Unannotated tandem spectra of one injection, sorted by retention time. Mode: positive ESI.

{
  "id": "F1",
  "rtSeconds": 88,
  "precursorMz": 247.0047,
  "masses": [159.0070, 186.9277, 143.0110, 153.8962, 171.9052, 187.0002, 168.9174, 168.9907, 125.0038, 90.9028, 143.9823, 140.9968, 173.9022, 189.9146, 125.9714, 127.9893, 108.9125, 219.9231],
  "heights": [100, 44, 44, 37, 36, 34, 31, 28, 25, 24, 23, 13, 11, 9, 8, 6, 6, 5]
}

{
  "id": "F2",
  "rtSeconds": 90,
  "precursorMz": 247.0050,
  "masses": [159.0071, 143.0129, 187.0026, 186.9282, 171.9037, 143.9848, 168.9180, 168.9910, 125.0012, 140.9947, 153.8923, 204.9399, 90.9043, 99.0036, 109.9777, 189.9180, 108.9149, 185.0118],
  "heights": [100, 48, 47, 44, 33, 28, 25, 23, 20, 18, 18, 13, 10, 10, 10, 9, 7, 7]
}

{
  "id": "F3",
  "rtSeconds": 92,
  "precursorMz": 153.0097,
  "masses": [97.0073, 78.9955, 141.0169, 104.9943, 109.0115, 110.0209, 106.9707, 88.9904, 118.0160, 141.9858, 123.0090, 90.9507, 122.9714, 132.0115, 104.9575, 140.9787, 124.9994, 101.0140],
  "heights": [100, 93, 32, 27, 26, 25, 21, 18, 18, 18, 18, 18, 17, 16, 14, 14, 11, 11]
}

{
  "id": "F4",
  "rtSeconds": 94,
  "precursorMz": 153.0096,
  "masses": [97.0068, 78.9964, 141.0160, 101.0138, 123.0092, 140.9810, 141.9876, 79.0221, 104.9937, 108.9902, 104.9583, 90.9814, 78.0137, 106.9731, 72.9315, 118.0149, 142.9901, 132.0119],
  "heights": [100, 57, 49, 48, 47, 37, 35, 24, 23, 20, 17, 17, 13, 12, 12, 11, 11, 10]
}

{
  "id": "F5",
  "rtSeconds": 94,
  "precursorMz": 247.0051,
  "masses": [159.0075, 187.0017, 143.0116, 186.9279, 143.9843, 171.9059, 168.9923, 168.9187, 125.0028, 90.9022, 153.8944, 140.9977, 189.9147, 126.9255, 108.9128, 125.9757, 97.0093, 99.0045],
  "heights": [100, 68, 61, 57, 48, 43, 36, 26, 24, 18, 18, 16, 11, 11, 9, 6, 6, 6]
}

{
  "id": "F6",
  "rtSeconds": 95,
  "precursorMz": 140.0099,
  "masses": [99.0054, 97.0069, 116.9657, 110.0130, 123.9756, 78.9982, 76.9976, 88.9933, 119.0099, 109.9712, 96.9532, 105.9573, 120.0262, 110.9804, 117.0160, 89.9866],
  "heights": [100, 88, 34, 32, 32, 29, 24, 23, 20, 20, 17, 16, 16, 15, 14, 11]
}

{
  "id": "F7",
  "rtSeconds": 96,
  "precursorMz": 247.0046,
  "masses": [159.0072, 187.0026, 186.9296, 143.0114, 168.9913, 143.9820, 171.9025, 153.8928, 124.9998, 90.9035, 140.9969, 189.9196, 168.9183, 108.9176, 97.0081, 125.9691, 124.9748, 144.9322],
  "heights": [100, 47, 43, 35, 31, 27, 26, 17, 14, 13, 11, 10, 10, 6, 5, 5, 4, 4]
}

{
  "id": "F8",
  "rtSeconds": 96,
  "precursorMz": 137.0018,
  "masses": [95.0090, 95.9979, 86.9915, 77.9876, 104.0148, 86.0031, 97.0075, 116.0052, 87.9948, 106.0139, 102.9440, 120.9725, 103.9806, 76.9842, 90.0037, 99.0065, 86.9401, 99.9886],
  "heights": [100, 53, 46, 45, 36, 14, 7, 7, 4, 4, 4, 4, 4, 3, 3, 3, 3, 3]
}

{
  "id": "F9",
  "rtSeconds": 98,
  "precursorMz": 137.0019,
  "masses": [95.9992, 95.0094, 86.9923, 104.0145, 77.9878, 86.0034, 97.0019, 116.0061, 116.9943, 125.0092, 77.9734, 87.9967, 70.9787, 120.9625, 76.9975, 89.9993, 94.0141, 82.0111],
  "heights": [100, 87, 80, 59, 52, 39, 26, 17, 10, 8, 7, 6, 5, 5, 5, 5, 5, 4]
}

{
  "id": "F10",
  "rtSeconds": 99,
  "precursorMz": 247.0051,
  "masses": [159.0078, 187.0029, 143.0132, 171.9050, 168.9919, 143.9827, 168.9188, 125.0017, 186.9280, 153.8933, 189.9099, 140.9942, 153.9660, 118.9056, 108.9110, 187.9266, 99.0047, 109.9781],
  "heights": [100, 72, 54, 54, 43, 39, 30, 24, 23, 19, 19, 17, 9, 6, 6, 6, 5, 5]
}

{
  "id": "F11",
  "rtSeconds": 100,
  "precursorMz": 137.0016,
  "masses": [86.9929, 95.9985, 95.0086, 77.9869, 104.0149, 86.0010, 97.0055, 116.0058, 125.0107, 118.9466, 87.9938, 102.0014, 79.0188, 103.9886, 78.0177, 82.9829, 80.0130, 109.9894],
  "heights": [100, 92, 88, 41, 39, 26, 22, 19, 11, 9, 8, 6, 6, 5, 5, 5, 4, 4]
}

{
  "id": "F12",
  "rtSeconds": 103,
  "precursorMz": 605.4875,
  "masses": [545.4884, 170.9587, 152.9476, 155.9333, 545.9878, 137.9242, 247.9326, 150.9481, 168.9643, 153.9480, 236.9546, 188.9661, 175.9853, 566.5028, 171.9598, 536.4775, 173.9406, 565.9695],
  "heights": [100, 81, 52, 19, 16, 13, 11, 10, 10, 10, 9, 9, 8, 8, 8, 7, 6, 6]
}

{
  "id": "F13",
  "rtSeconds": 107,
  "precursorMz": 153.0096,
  "masses": [97.0077, 78.9954, 141.0180, 104.9948, 101.0147, 140.9790, 109.0126, 141.9855, 118.0184, 108.9945, 110.0187, 79.0175, 150.9646, 107.0169, 88.9905, 122.9654, 74.9266, 138.9999],
  "heights": [100, 45, 41, 33, 27, 23, 22, 18, 17, 14, 14, 13, 10, 9, 9, 8, 7, 7]
}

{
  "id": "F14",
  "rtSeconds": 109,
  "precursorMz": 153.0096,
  "masses": [97.0077, 78.9977, 141.0157, 109.0112, 123.0081, 101.0136, 140.9799, 141.9859, 108.9917, 72.9366, 138.9997, 79.0214, 118.0167, 123.9771, 110.0176, 150.9668, 132.0137, 88.9923],
  "heights": [100, 48, 47, 33, 29, 28, 25, 20, 19, 15, 13, 13, 12, 10, 9, 9, 8, 7]
}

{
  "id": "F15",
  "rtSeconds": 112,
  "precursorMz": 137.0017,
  "masses": [86.9925, 95.9989, 95.0089, 77.9877, 104.0152, 116.0044, 86.0038, 87.9954, 125.0109, 108.0084, 121.0033, 77.8818, 97.9961, 100.9411, 109.0028, 76.9943, 116.1357, 107.0020],
  "heights": [100, 60, 57, 28, 21, 19, 15, 14, 10, 9, 8, 6, 6, 5, 5, 5, 4, 4]
}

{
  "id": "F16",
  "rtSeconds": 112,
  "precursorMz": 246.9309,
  "masses": [159.0075, 187.0019, 171.9047, 186.9281, 143.0122, 125.0011, 143.9849, 168.9189, 153.8958, 168.9895, 189.9173, 90.9048, 140.9944, 204.9370, 125.9704, 99.0040, 109.9762, 108.9139],
  "heights": [100, 74, 74, 56, 48, 36, 35, 34, 34, 26, 25, 18, 17, 17, 14, 10, 7, 7]
}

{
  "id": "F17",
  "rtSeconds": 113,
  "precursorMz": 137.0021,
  "masses": [95.0094, 95.9976, 86.9926, 104.0143, 86.0031, 77.9879, 116.0050, 97.0030, 109.9884, 93.0915, 87.9234, 76.9965, 116.9959, 98.0014, 70.9576, 87.0577, 81.0000, 100.9832],
  "heights": [100, 80, 73, 65, 41, 20, 14, 13, 8, 5, 5, 4, 4, 3, 3, 3, 3, 3]
}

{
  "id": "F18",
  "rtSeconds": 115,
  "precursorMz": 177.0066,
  "masses": [95.0092, 104.0139, 96.0049, 86.0035, 117.0042, 125.0117, 116.0062, 147.0053, 117.9984, 86.9925, 87.9963, 91.0540, 76.9988, 126.0094, 97.0017, 109.9879, 105.0121, 108.9951],
  "heights": [100, 52, 42, 29, 21, 19, 15, 15, 13, 12, 10, 8, 8, 7, 7, 6, 5, 5]
}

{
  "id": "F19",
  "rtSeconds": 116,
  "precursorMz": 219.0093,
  "masses": [159.0080, 143.9823, 125.9719, 158.9477, 140.9971, 127.9720, 168.9496, 98.9994, 80.9919, 79.0249, 78.9952, 149.9839, 133.9104, 97.0052, 138.9691, 176.9750, 201.0034, 155.0204],
  "heights": [100, 28, 12, 11, 9, 6, 6, 6, 6, 5, 4, 4, 4, 4, 4, 4, 3, 3]
}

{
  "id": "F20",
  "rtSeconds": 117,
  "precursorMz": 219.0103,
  "masses": [159.0072, 143.9843, 158.9546, 140.9952, 122.9878, 163.9903, 125.9736, 143.9336, 78.9950, 157.0108, 88.9869, 107.9506, 107.9661, 99.0014, 176.9839, 160.9572, 98.0220, 97.0023],
  "heights": [100, 45, 18, 13, 12, 10, 9, 9, 8, 7, 6, 5, 5, 4, 4, 4, 4, 4]
}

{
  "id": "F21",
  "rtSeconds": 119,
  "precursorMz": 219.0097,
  "masses": [159.0070, 143.9838, 97.0070, 200.9971, 125.9744, 140.9958, 158.9521, 99.0040, 143.9317, 161.9906, 105.9695, 145.9753, 79.0203, 122.9840, 144.9746, 120.0014, 78.9734, 128.9966],
  "heights": [100, 61, 25, 12, 10, 10, 10, 9, 8, 7, 6, 6, 6, 5, 5, 4, 4, 4]
}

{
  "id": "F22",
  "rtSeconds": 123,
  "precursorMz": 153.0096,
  "masses": [97.0071, 141.0167, 123.0092, 141.9892, 78.9944, 104.9948, 110.0166, 88.9936, 142.9954, 140.9783, 72.9383, 101.0147, 104.9591, 109.0132, 118.0175, 100.9401, 127.0393, 124.0057],
  "heights": [100, 54, 43, 36, 27, 26, 22, 21, 20, 19, 13, 12, 11, 10, 10, 8, 7, 7]
}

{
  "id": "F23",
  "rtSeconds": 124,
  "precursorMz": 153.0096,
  "masses": [97.0077, 141.0161, 78.9937, 123.0076, 140.9794, 110.0182, 109.0109, 141.9873, 123.9774, 108.9903, 118.0157, 88.9925, 81.0175, 90.9755, 74.9270, 109.0676, 120.9894, 138.9657],
  "heights": [100, 37, 36, 35, 32, 30, 14, 13, 13, 10, 10, 10, 9, 8, 7, 7, 6, 6]
}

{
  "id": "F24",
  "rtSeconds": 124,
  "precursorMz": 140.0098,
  "masses": [97.0062, 99.0041, 78.9951, 125.9724, 79.0183, 103.9868, 124.9655, 128.9947, 123.9966, 117.0211, 126.9642, 110.9997, 113.0205, 125.0028, 135.9516, 126.9809, 107.9595, 109.9389],
  "heights": [100, 60, 41, 25, 20, 17, 17, 17, 15, 15, 14, 14, 14, 13, 13, 12, 11, 11]
}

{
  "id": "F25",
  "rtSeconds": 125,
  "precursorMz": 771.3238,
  "masses": [249.1491, 155.0338, 179.0722, 267.1597, 179.0335, 165.0577, 221.0468, 351.1812, 291.1567, 393.1934, 145.0499, 250.1530, 273.1508, 315.1593, 163.0658, 285.1685, 281.0635, 161.0602],
  "heights": [100, 88, 46, 34, 31, 29, 28, 23, 19, 18, 16, 13, 13, 12, 11, 11, 11, 11]
}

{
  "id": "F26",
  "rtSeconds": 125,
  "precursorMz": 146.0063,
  "masses": [95.0087, 104.0142, 116.0061, 86.9904, 70.9580, 86.0050, 108.9579, 116.9865, 134.9179, 100.9459, 72.9358, 90.9488, 135.9236, 77.9775, 117.9139, 136.9150, 114.9848, 99.0025],
  "heights": [100, 83, 51, 41, 35, 32, 31, 29, 29, 26, 24, 24, 22, 22, 21, 20, 17, 17]
}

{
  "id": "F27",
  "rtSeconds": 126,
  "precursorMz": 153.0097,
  "masses": [97.0081, 101.0161, 141.0174, 140.9818, 104.9940, 78.9966, 118.0156, 110.0187, 90.9491, 88.9918, 106.9758, 79.0203, 101.0644, 109.0005, 123.0019, 136.9335, 122.9561, 89.9932],
  "heights": [100, 25, 18, 18, 14, 14, 14, 12, 11, 11, 8, 8, 8, 6, 5, 4, 4, 4]
}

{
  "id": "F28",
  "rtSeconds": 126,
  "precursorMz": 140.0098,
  "masses": [110.0138, 117.0096, 126.9820, 124.9651, 99.0037, 97.0047, 115.0242, 105.9682, 76.9632, 97.9915, 131.9496, 106.9627, 115.0058, 118.0166, 119.0159, 82.9027, 118.9942, 108.9673],
  "heights": [100, 89, 77, 66, 63, 61, 45, 45, 43, 41, 40, 40, 37, 36, 36, 36, 36, 33]
}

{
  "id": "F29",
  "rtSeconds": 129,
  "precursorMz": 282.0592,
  "masses": [197.0122, 121.0302, 227.0231, 209.0126, 179.0028, 269.0349, 252.0568, 215.0254, 146.9971, 186.0378, 245.0355, 98.9743, 179.0242, 128.9885, 84.9585, 97.0269, 195.0462, 158.9961],
  "heights": [100, 80, 67, 65, 54, 46, 44, 44, 39, 38, 29, 28, 21, 20, 19, 17, 17, 17]
}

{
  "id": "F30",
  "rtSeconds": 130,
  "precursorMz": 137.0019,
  "masses": [95.0093, 86.9936, 104.0148, 95.9992, 86.0037, 116.0064, 77.9884, 125.0105, 95.9806, 87.9991, 76.9963, 120.9619, 78.0447, 87.0388, 82.9759, 99.0071, 90.0000, 109.9831],
  "heights": [100, 34, 34, 22, 21, 16, 14, 10, 8, 7, 6, 6, 5, 5, 4, 4, 4, 3]
}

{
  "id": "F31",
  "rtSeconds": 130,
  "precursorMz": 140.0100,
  "masses": [97.0085, 98.9999, 101.9949, 124.9666, 90.9871, 124.9985, 80.9918, 78.9950, 125.9743, 123.9841, 98.9734, 95.0087, 117.0142, 79.9815, 78.9674, 122.9868, 110.0119, 118.9955],
  "heights": [100, 40, 30, 21, 19, 17, 17, 16, 13, 11, 11, 10, 10, 10, 8, 8, 8, 8]
}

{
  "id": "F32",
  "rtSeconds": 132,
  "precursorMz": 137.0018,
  "masses": [95.0090, 95.9982, 86.9925, 104.0133, 86.0037, 77.9881, 116.0066, 102.9542, 87.9993, 120.9642, 125.0115, 99.9965, 96.9981, 74.9858, 76.9992, 108.0170, 71.0081, 99.0052],
  "heights": [100, 83, 81, 56, 32, 28, 10, 9, 7, 6, 5, 5, 5, 5, 5, 5, 4, 4]
}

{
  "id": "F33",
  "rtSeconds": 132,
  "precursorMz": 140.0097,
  "masses": [99.0031, 78.9974, 97.0068, 117.0139, 109.9793, 101.9937, 88.9951, 124.9634, 97.9976, 70.9860, 118.9907, 90.9899, 79.0197, 125.9701, 106.9613, 104.9563, 122.9664, 125.0016],
  "heights": [100, 48, 39, 30, 27, 19, 18, 17, 15, 15, 14, 14, 13, 13, 12, 12, 11, 9]
}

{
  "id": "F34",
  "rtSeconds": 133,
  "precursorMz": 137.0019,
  "masses": [95.0091, 95.9986, 86.9919, 104.0152, 77.9870, 85.9994, 116.0064, 97.0020, 125.0137, 105.0147, 120.9631, 108.9920, 87.9293, 116.9950, 91.9824, 71.0069, 87.9944, 100.9811],
  "heights": [100, 86, 63, 47, 22, 19, 16, 15, 11, 7, 6, 5, 5, 4, 3, 3, 3, 3]
}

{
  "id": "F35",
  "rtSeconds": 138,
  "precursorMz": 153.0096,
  "masses": [97.0079, 78.9956, 101.0135, 141.0172, 110.0207, 141.9857, 108.9921, 109.0134, 132.0135, 140.9691, 123.0076, 139.0004, 118.0081, 106.9754, 104.9941, 74.9294, 90.9474, 90.9033],
  "heights": [100, 56, 28, 28, 26, 20, 18, 18, 16, 16, 15, 15, 13, 12, 9, 9, 7, 7]
}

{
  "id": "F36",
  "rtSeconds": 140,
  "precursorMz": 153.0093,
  "masses": [97.0073, 141.0169, 110.0180, 78.9966, 140.9786, 123.0100, 101.0120, 118.0168, 122.9698, 139.0014, 141.9896, 99.0079, 124.9896, 72.9939, 78.9830, 91.0550, 106.9911, 115.0160],
  "heights": [100, 51, 46, 43, 41, 40, 24, 21, 14, 14, 11, 10, 9, 8, 7, 7, 7, 7]
}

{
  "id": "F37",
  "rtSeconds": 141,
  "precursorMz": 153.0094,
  "masses": [97.0067, 141.0168, 78.9965, 123.0061, 101.0116, 132.0138, 122.9675, 150.9639, 88.9600, 90.9788, 108.9873, 141.9890, 110.0186, 79.0205, 129.9811, 72.9371, 109.0119, 140.9808],
  "heights": [100, 30, 28, 24, 22, 15, 13, 12, 12, 11, 11, 10, 9, 9, 7, 7, 7, 7]
}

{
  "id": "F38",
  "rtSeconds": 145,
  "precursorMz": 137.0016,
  "masses": [95.0095, 86.9919, 95.9996, 86.0030, 104.0143, 77.9882, 116.0063, 87.9931, 97.0037, 99.0072, 125.0119, 76.9975, 117.0058, 108.0092, 85.8972, 98.0106, 100.9883, 97.9926],
  "heights": [100, 72, 64, 46, 36, 21, 13, 10, 8, 7, 5, 3, 3, 3, 3, 2, 2, 2]
}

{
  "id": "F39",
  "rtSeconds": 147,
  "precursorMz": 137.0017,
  "masses": [95.0093, 95.9985, 86.9924, 104.0133, 77.9880, 86.0037, 116.0055, 97.0008, 76.9978, 99.0047, 109.9885, 85.9814, 91.8907, 118.9490, 87.9300, 72.9278, 87.9977, 126.0156],
  "heights": [100, 78, 60, 34, 30, 29, 16, 15, 12, 11, 6, 5, 4, 4, 4, 3, 3, 3]
}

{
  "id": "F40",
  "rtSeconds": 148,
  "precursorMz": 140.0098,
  "masses": [97.0078, 80.9904, 99.0032, 78.9967, 124.9636, 122.9593, 110.0078, 101.0109, 125.0025, 97.9598, 117.0142, 77.9516, 81.0176, 90.9859, 134.9599],
  "heights": [100, 47, 42, 42, 33, 28, 26, 22, 20, 17, 16, 15, 15, 9, 9]
}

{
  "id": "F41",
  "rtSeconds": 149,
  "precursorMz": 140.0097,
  "masses": [97.0090, 99.0031, 124.9637, 80.9906, 110.0114, 78.9953, 122.9841, 109.9976, 111.0119, 127.9565, 122.1523, 78.9833, 104.9935, 128.9958, 125.9712, 110.9836, 98.9628, 126.9589],
  "heights": [100, 53, 36, 24, 16, 14, 10, 10, 9, 8, 7, 7, 6, 6, 6, 6, 5, 4]
}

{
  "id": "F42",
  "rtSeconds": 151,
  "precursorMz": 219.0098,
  "masses": [159.0075, 143.9822, 140.9976, 158.9518, 201.0038, 134.9567, 219.0097, 163.9862, 122.9864, 99.0034, 108.0062, 176.9768, 161.0050, 163.9538, 161.1404, 118.9300, 187.0343, 168.9520],
  "heights": [100, 36, 11, 9, 7, 5, 5, 4, 4, 4, 4, 4, 3, 3, 3, 3, 3, 3]
}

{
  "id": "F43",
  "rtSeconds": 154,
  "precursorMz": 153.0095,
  "masses": [97.0086, 123.0090, 118.0148, 101.0143, 78.9965, 141.9896, 110.0168, 139.0004, 109.0106, 141.0140, 127.0027, 106.9722, 108.9891, 142.9737, 78.9804, 124.0108, 142.9971, 104.9585],
  "heights": [100, 44, 42, 37, 36, 32, 28, 20, 18, 15, 14, 13, 12, 10, 8, 7, 7, 6]
}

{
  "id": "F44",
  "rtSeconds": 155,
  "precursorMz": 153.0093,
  "masses": [78.9954, 97.0083, 108.9926, 141.0163, 118.0168, 123.0083, 110.0146, 79.0172, 139.0009, 140.9782, 124.9785, 104.9920, 93.0400, 132.0140, 148.9866, 96.9875, 90.9498, 107.0119],
  "heights": [100, 95, 87, 64, 49, 49, 28, 27, 25, 25, 24, 18, 15, 15, 15, 14, 13, 12]
}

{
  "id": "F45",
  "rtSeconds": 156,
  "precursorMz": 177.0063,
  "masses": [95.0090, 104.0139, 86.0039, 96.0057, 116.0057, 97.0051, 86.9933, 105.0106, 125.0117, 117.0029, 117.9992, 146.0092, 147.0054, 106.0100, 108.9947, 126.0110, 91.0515, 87.9927],
  "heights": [100, 46, 38, 33, 19, 14, 14, 12, 9, 8, 8, 8, 6, 5, 5, 5, 4, 4]
}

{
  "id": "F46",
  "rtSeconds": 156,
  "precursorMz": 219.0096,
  "masses": [159.0075, 201.0838, 186.0566, 173.0877, 143.9856, 171.0847, 129.0650, 153.0684, 154.0707, 200.0793, 155.0668, 140.9967, 128.0645, 144.0910, 172.0823, 143.0876, 134.9588, 145.0947],
  "heights": [100, 77, 37, 36, 28, 19, 18, 17, 15, 15, 15, 15, 14, 14, 14, 13, 13, 12]
}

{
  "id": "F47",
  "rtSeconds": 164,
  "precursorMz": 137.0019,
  "masses": [95.0083, 86.9931, 95.9990, 104.0151, 77.9879, 86.0031, 116.0055, 76.9985, 97.0067, 87.9980, 107.0395, 103.0713, 107.9925, 69.9784, 99.0060, 81.9949, 79.0211, 120.9823],
  "heights": [100, 55, 51, 47, 20, 20, 19, 13, 6, 4, 3, 3, 3, 3, 3, 3, 3, 2]
}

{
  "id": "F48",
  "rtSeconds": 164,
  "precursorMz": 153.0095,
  "masses": [97.0079, 140.9794, 78.9953, 101.0140, 122.9713, 110.0202, 135.9221, 141.0183, 143.0863, 77.0376, 90.9425, 132.0149, 90.9664, 108.9573, 90.9793, 118.0139, 138.9370, 123.0071],
  "heights": [100, 44, 38, 24, 16, 11, 10, 9, 9, 9, 9, 9, 8, 8, 8, 7, 7, 7]
}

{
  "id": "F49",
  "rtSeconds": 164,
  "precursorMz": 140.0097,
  "masses": [97.0079, 99.0042, 80.9892, 125.0027, 124.9606, 78.9949, 88.9955, 122.9879, 96.0679, 125.9742, 104.9635, 123.9883, 122.9704, 126.9860, 106.9573, 122.9467, 110.0104, 111.0085],
  "heights": [100, 93, 59, 54, 36, 34, 31, 26, 25, 23, 20, 18, 18, 16, 14, 13, 13, 13]
}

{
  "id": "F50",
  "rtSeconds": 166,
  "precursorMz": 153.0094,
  "masses": [97.0067, 78.9963, 140.9792, 118.0170, 110.0180, 122.9690, 74.9300, 123.0094, 141.0150, 104.9929, 88.9931, 89.9021, 104.9626, 106.9742, 149.9480, 90.9336, 104.9487, 153.0115],
  "heights": [100, 67, 39, 32, 31, 29, 27, 27, 26, 25, 20, 17, 15, 14, 13, 13, 13, 13]
}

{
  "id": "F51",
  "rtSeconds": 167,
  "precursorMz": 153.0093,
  "masses": [97.0076, 141.0177, 74.9301, 110.0202, 140.9788, 123.0087, 104.9977, 101.0148, 141.9841, 118.0174, 100.0064, 120.9382, 98.9969, 139.0004, 72.9955, 89.9434, 79.0014, 106.9731],
  "heights": [100, 78, 47, 38, 37, 35, 32, 32, 24, 18, 18, 17, 14, 13, 13, 12, 11, 10]
}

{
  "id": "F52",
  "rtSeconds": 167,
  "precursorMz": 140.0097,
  "masses": [99.0029, 97.0085, 124.9624, 89.9962, 78.9691, 80.9896, 122.0224, 88.9897, 95.0103, 117.0066, 106.9496, 118.0191, 98.9815, 122.9693, 96.9914, 76.9619, 127.9385, 96.9462],
  "heights": [100, 43, 20, 20, 20, 19, 18, 17, 16, 16, 14, 13, 11, 10, 9, 9, 9, 8]
}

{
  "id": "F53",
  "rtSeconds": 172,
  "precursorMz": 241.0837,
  "masses": [84.9588, 180.9845, 162.9764, 198.9944, 102.9706, 152.9914, 134.9798, 127.0232, 183.8930, 91.0559, 180.9569, 144.0004, 138.9492, 173.0952, 103.9824, 182.0168, 134.9536, 150.9532],
  "heights": [100, 57, 51, 31, 30, 13, 9, 9, 8, 8, 8, 8, 8, 8, 7, 7, 7, 7]
}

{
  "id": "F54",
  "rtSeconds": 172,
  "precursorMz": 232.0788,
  "masses": [76.9277, 91.0534, 193.0715, 134.9792, 152.9882, 117.0695, 143.0896, 95.0082, 144.0192, 119.0903, 184.8621, 88.9360, 184.0719, 154.9366, 105.0509, 133.0434, 118.0490, 205.0283],
  "heights": [100, 88, 82, 67, 61, 53, 49, 39, 38, 37, 33, 31, 30, 29, 29, 28, 28, 26]
}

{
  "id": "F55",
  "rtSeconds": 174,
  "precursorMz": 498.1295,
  "masses": [249.1494, 231.1385, 250.1533, 119.0842, 147.0809, 81.0694, 107.0483, 165.0925, 159.1147, 121.0651, 232.1383, 203.1484, 135.0805, 147.0432, 109.0697, 163.1133, 334.0803, 213.1254],
  "heights": [100, 27, 25, 12, 11, 6, 6, 5, 5, 4, 4, 4, 4, 4, 3, 3, 3, 3]
}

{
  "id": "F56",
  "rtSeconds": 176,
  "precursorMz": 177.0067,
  "masses": [95.0089, 104.0142, 86.0034, 116.0050, 96.0049, 117.0029, 105.0133, 147.0062, 86.9937, 97.0035, 118.0022, 125.0110, 76.9982, 107.0014, 108.9966, 126.0089, 109.9871, 91.0547],
  "heights": [100, 36, 23, 21, 20, 19, 16, 13, 12, 12, 10, 9, 7, 6, 6, 4, 4, 3]
}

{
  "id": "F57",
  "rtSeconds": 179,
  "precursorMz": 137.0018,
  "masses": [86.9935, 95.0095, 95.9987, 104.0139, 77.9878, 86.0033, 116.0070, 77.0005, 97.0007, 98.0006, 87.9243, 125.0126, 99.0070, 86.0933, 105.0071, 87.9942, 116.1544, 92.9879],
  "heights": [100, 91, 71, 53, 28, 13, 12, 11, 9, 9, 8, 6, 6, 5, 4, 4, 4, 4]
}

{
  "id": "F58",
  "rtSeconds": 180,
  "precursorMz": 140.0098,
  "masses": [97.0079, 99.0034, 125.9718, 131.9963, 124.9649, 118.0144, 135.9568, 79.9818, 125.0017, 88.9872, 80.9918, 78.9962, 127.0007, 110.0076],
  "heights": [100, 75, 23, 20, 19, 13, 12, 9, 9, 9, 7, 6, 4, 4]
}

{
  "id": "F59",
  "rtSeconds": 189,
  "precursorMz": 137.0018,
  "masses": [95.0079, 95.9980, 86.9935, 104.0144, 86.0027, 77.9886, 116.0056, 87.9957, 97.0041, 76.9991, 108.0127, 78.0135, 80.0123, 69.9889, 118.9466, 125.0146, 107.0056, 78.9984],
  "heights": [100, 60, 59, 47, 27, 22, 17, 9, 9, 7, 7, 6, 6, 3, 3, 3, 3, 3]
}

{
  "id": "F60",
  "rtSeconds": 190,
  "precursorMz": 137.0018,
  "masses": [95.9986, 95.0095, 86.9926, 104.0167, 86.0031, 77.9870, 116.0064, 97.0024, 78.9834, 106.0144, 87.9311, 97.9111, 116.9953, 107.0008, 120.9622, 105.0049, 107.9909, 83.0182],
  "heights": [100, 97, 54, 28, 28, 26, 13, 6, 5, 5, 4, 4, 3, 3, 3, 3, 3, 2]
}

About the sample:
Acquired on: Maxis II HD Bruker q-TOF
Run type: standard
Dataset: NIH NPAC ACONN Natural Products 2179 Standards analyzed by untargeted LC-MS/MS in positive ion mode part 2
